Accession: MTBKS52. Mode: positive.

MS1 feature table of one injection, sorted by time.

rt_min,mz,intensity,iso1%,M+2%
9.34,147.000,5.1e0,-,-
9.36,102.097,8.0e0,-,-
9.36,165.990,7.1e0,-,-
9.36,142.961,4.1e0,-,-
9.37,145.932,1.3e1,-,-
9.37,169.975,1.0e1,-,-
9.37,304.916,3.0e0,-,-
9.38,115.970,1.6e1,-,-
9.38,100.014,8.0e0,-,-
9.39,143.965,1.4e1,-,-
9.39,275.884,5.1e0,-,-
9.40,112.519,1.2e1,-,-
9.40,114.971,1.2e1,-,-
9.40,100.011,5.1e0,-,-
9.41,113.513,4.1e0,-,-
9.41,137.975,4.1e0,-,-
9.42,204.968,4.1e0,-,-
9.43,130.013,8.1e0,-,-
9.44,149.024,3.0e0,-,-
9.45,100.509,2.4e1,-,-
9.45,102.038,5.5e0,-,-
9.45,488.738,2.0e0,-,-
9.46,113.016,1.5e1,-,-
9.47,169.980,1.7e1,-,-
9.48,126.955,8.1e0,-,-
9.48,147.971,5.1e0,-,-
9.50,111.522,1.6e1,-,-
9.50,122.968,2.0e0,-,-
9.51,176.964,3.0e0,-,-
9.51,109.515,2.0e0,-,-
9.51,241.891,1.9e1,-,-
9.51,117.963,1.0e1,-,-
9.52,126.970,7.1e0,-,-
9.52,100.007,5.4e0,-,-
9.55,125.959,5.1e0,-,-
9.56,102.095,4.1e0,-,-
9.56,111.985,1.8e1,-,-
9.57,110.020,2.9e1,-,-
9.57,100.511,2.4e1,-,-
9.57,117.941,6.0e0,-,-
9.58,182.985,1.6e1,-,-
9.58,112.518,1.3e1,-,-
9.58,101.007,3.0e0,-,-
9.58,124.952,3.0e0,-,-
9.58,182.205,3.0e0,-,-
9.59,140.997,1.1e1,-,-
9.60,102.033,7.2e0,-,-
9.60,167.990,2.0e0,-,-
9.61,187.963,7.1e0,-,-
9.61,154.000,3.0e0,-,-
9.61,139.994,1.8e1,-,-
9.61,126.963,8.1e0,-,-
9.61,100.951,3.0e0,-,-
9.62,223.989,5.1e0,-,-
9.63,131.974,3.0e0,-,-
9.64,115.967,1.9e1,-,-
9.64,114.973,1.5e1,-,-
9.65,111.518,1.3e1,-,-
9.65,142.970,6.1e0,-,-
9.65,253.920,3.0e0,-,-
9.65,147.967,3.0e0,-,-
9.66,102.517,3.0e0,-,-
9.67,156.988,7.2e0,-,-
9.68,112.521,1.1e1,-,-
9.68,103.957,3.0e0,-,-
9.69,159.972,1.7e1,-,-
9.69,112.964,1.5e1,-,-
9.69,171.991,9.1e0,-,-
9.70,143.965,2.0e1,-,-
9.70,243.882,8.1e0,-,-
9.71,184.986,2.0e1,-,-
9.71,169.982,1.2e1,-,-
9.72,154.993,1.7e1,-,-
9.74,115.964,1.1e1,-,-
9.75,171.997,9.1e0,-,-
9.75,204.976,5.1e0,-,-
9.76,241.890,2.1e1,-,-
9.76,131.972,5.1e0,-,-
9.76,155.991,4.1e0,-,-
9.76,109.026,3.0e0,-,-
9.77,183.089,8.9e0,-,-
9.78,169.987,1.6e1,-,-
9.78,208.952,3.0e0,-,-
9.78,146.979,1.0e1,-,-
9.78,286.895,5.1e0,-,-
9.79,184.079,3.0e0,-,-
9.80,145.964,6.6e0,-,-
9.80,116.976,4.1e0,-,-
9.81,111.984,2.2e1,-,-
9.81,100.510,2.0e1,-,-
9.81,102.127,4.1e0,-,-
9.82,100.014,7.1e0,-,-
9.83,115.971,1.4e1,-,-
9.83,101.071,8.1e0,-,-
9.83,109.098,3.0e0,-,-
9.84,111.521,1.8e1,-,-
9.85,110.021,3.3e1,-,-
9.85,139.987,1.9e1,-,-
9.85,109.525,4.1e0,-,-
9.85,213.900,4.1e0,-,-
9.86,118.956,2.0e0,-,-
9.87,159.967,1.0e1,-,-
9.89,113.014,1.3e1,-,-
9.89,125.969,5.1e0,-,-
9.89,117.936,3.0e0,-,-
9.89,110.525,5.5e0,-,-
9.90,109.977,3.0e0,-,-
9.90,153.128,2.0e0,-,-
9.91,258.900,1.1e1,-,-
9.91,157.046,3.0e0,-,-
9.93,502.302,4.1e0,-,-
9.93,208.955,3.0e0,-,-
9.94,110.018,2.9e1,-,-
9.94,122.968,2.0e0,-,-
9.96,111.981,2.1e1,-,-
9.96,241.888,2.0e1,-,-
9.96,144.992,7.1e0,-,-
9.96,126.957,4.1e0,-,-
9.99,140.996,1.2e1,-,-
10.00,159.972,1.6e1,-,-
10.01,236.938,7.1e0,-,-
10.01,119.093,2.0e0,-,-
10.02,112.961,1.4e1,-,-
10.02,142.960,8.1e0,-,-
10.03,102.018,7.1e0,-,-
10.04,100.013,7.0e0,-,-
10.05,186.960,3.9e1,-,-
10.05,113.015,9.9e0,-,-
10.05,275.897,5.1e0,-,-
10.06,111.522,2.0e1,-,-
10.06,115.968,2.0e1,-,-
10.06,125.977,6.1e0,-,-
10.06,100.959,3.0e0,-,-
10.07,110.528,5.1e0,-,-
10.08,102.009,3.0e0,-,-
10.09,130.009,9.1e0,-,-
10.10,186.964,3.9e1,-,-
10.10,159.970,1.3e1,-,-
10.10,114.969,1.1e1,-,-
10.10,182.199,3.2e0,-,-
10.10,111.923,2.0e0,-,-
10.11,117.938,8.1e0,-,-
10.11,198.026,2.0e0,-,-
10.11,143.047,4.2e0,-,-
10.12,117.966,1.2e1,-,-
10.13,111.988,1.8e1,-,-
10.13,112.518,1.3e1,-,-
10.14,159.966,1.2e1,-,-
10.15,276.897,2.0e0,-,-
10.16,130.967,3.6e1,-,-
10.16,113.020,1.2e1,-,-
10.16,135.118,7.1e0,-,-
10.16,256.930,3.6e0,-,-
10.16,114.079,2.0e0,-,-
10.16,497.318,3.9e1,-,-
10.16,367.160,2.5e1,-,-
10.16,115.965,2.2e1,-,-
10.16,101.073,8.1e0,-,-
10.17,694.407,3.0e1,40,-
10.17,110.963,4.1e0,-,-
10.17,129.947,3.0e0,-,-
10.17,487.282,3.0e0,-,-
10.17,178.995,3.0e0,-,-
10.18,730.302,3.3e1,55,-
10.18,571.260,9.1e0,-,-
10.19,699.378,3.7e1,-,-
10.19,114.079,2.0e0,-,-
10.20,115.970,2.1e1,-,-
10.20,100.014,7.1e0,-,-
10.20,331.881,3.0e0,-,-
10.20,102.097,2.0e0,-,-
10.21,112.520,1.6e1,-,-
10.21,102.033,7.1e0,-,-
10.21,140.947,6.1e0,-,-
10.22,100.511,2.7e1,-,-
10.22,125.967,4.1e0,-,-
10.22,368.144,1.4e1,-,-
10.23,239.895,2.0e0,-,-
10.24,186.960,4.0e1,-,-
10.24,245.874,5.1e0,-,-
10.25,241.890,1.9e1,-,-
10.25,110.522,6.1e0,-,-
10.26,110.020,3.2e1,-,-
10.26,258.891,9.1e0,-,-
10.28,143.961,2.1e1,-,-
10.28,142.960,3.0e0,-,-
10.29,478.279,4.1e0,-,-
10.29,570.243,2.0e0,-,-
10.30,142.996,8.6e0,-,-
10.30,278.901,2.0e0,-,-
10.31,497.323,2.7e1,31,-
10.31,111.521,2.2e1,-,-
10.31,113.014,1.2e1,-,-
10.31,153.985,7.1e0,-,-
10.32,145.933,1.3e1,-,-
10.33,115.968,2.1e1,-,-
10.33,130.967,3.3e1,-,-
10.34,492.281,1.6e1,-,-
10.34,368.330,2.0e0,-,-
10.35,126.957,6.1e0,-,-
